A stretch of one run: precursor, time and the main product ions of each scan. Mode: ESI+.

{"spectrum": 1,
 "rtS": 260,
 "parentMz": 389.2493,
 "peaks": [[308.491, 10], [389.250, 100]]}

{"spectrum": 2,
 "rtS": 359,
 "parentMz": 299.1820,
 "peaks": [[88.074, 15], [106.088, 29], [194.914, 14], [253.177, 43], [284.295, 58], [299.181, 100]]}

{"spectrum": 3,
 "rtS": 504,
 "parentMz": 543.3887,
 "peaks": [[256.263, 12], [283.258, 7], [311.293, 13], [540.535, 6], [541.540, 8], [543.387, 100]]}

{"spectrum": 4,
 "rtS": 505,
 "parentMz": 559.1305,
 "peaks": [[209.025, 2], [223.062, 4], [224.063, 5], [225.061, 7], [281.047, 2], [282.049, 3], [283.048, 3], [284.052, 2], [285.009, 2], [287.006, 5], [300.059, 2], [301.060, 3], [355.072, 3], [356.071, 2], [357.065, 10], [358.069, 3], [359.064, 1], [559.130, 100]]}

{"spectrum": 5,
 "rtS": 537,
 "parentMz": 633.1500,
 "peaks": [[223.063, 6], [224.063, 3], [225.061, 3], [266.995, 2], [268.989, 2], [281.048, 2], [283.046, 3], [286.009, 2], [299.068, 2], [300.062, 2], [301.061, 2], [343.014, 2], [355.071, 4], [356.069, 7], [357.067, 8], [358.070, 3], [373.094, 2], [633.150, 100]]}

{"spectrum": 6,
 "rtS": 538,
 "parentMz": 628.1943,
 "peaks": [[207.031, 9], [223.062, 53], [224.066, 8], [225.042, 11], [266.999, 18], [281.049, 19], [282.051, 7], [285.009, 37], [286.010, 8], [297.082, 8], [299.063, 27], [300.061, 8], [341.018, 12], [355.069, 100], [356.068, 30], [357.068, 20], [359.027, 18], [371.100, 17]]}

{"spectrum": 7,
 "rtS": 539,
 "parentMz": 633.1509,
 "peaks": [[223.062, 5], [224.064, 3], [225.050, 5], [268.993, 3], [281.053, 3], [283.047, 3], [287.005, 3], [299.055, 3], [301.058, 4], [355.071, 5], [356.072, 8], [357.067, 12], [358.069, 3], [361.025, 3], [372.094, 3], [373.097, 4], [432.086, 3], [633.150, 100]]}

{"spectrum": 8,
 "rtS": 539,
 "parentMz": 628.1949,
 "peaks": [[223.063, 56], [224.064, 8], [225.043, 15], [266.999, 17], [281.050, 24], [282.049, 8], [285.009, 21], [287.007, 8], [299.061, 26], [300.062, 8], [341.015, 10], [355.070, 100], [356.072, 21], [357.066, 23], [359.029, 11], [371.098, 18], [372.099, 8], [625.033, 7]]}

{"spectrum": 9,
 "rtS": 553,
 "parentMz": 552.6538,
 "peaks": [[132.987, 5], [162.905, 5], [550.631, 100]]}

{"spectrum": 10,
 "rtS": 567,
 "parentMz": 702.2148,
 "peaks": [[149.044, 15], [207.031, 8], [223.062, 38], [224.064, 8], [225.043, 8], [266.998, 20], [281.052, 21], [285.008, 12], [299.062, 34], [341.019, 21], [355.068, 100], [356.070, 25], [357.064, 23], [359.027, 30], [360.025, 10], [371.100, 22], [429.089, 21], [431.087, 8]]}

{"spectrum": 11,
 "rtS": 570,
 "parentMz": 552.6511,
 "peaks": [[80.949, 7], [184.887, 8], [223.069, 5], [282.279, 15], [296.260, 5], [298.344, 5], [410.034, 4], [550.629, 100]]}

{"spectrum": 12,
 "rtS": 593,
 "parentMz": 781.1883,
 "peaks": [[223.064, 2], [225.057, 2], [267.000, 2], [285.007, 2], [299.059, 3], [300.064, 3], [342.772, 2], [343.021, 2], [355.070, 6], [356.070, 5], [357.066, 7], [358.066, 3], [359.028, 3], [361.027, 2], [371.098, 2], [372.105, 2], [373.098, 4], [781.189, 100]]}

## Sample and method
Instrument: impact
Method: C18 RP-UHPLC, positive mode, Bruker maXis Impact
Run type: blank
Project: SEED Sediment Samples Dec 2018
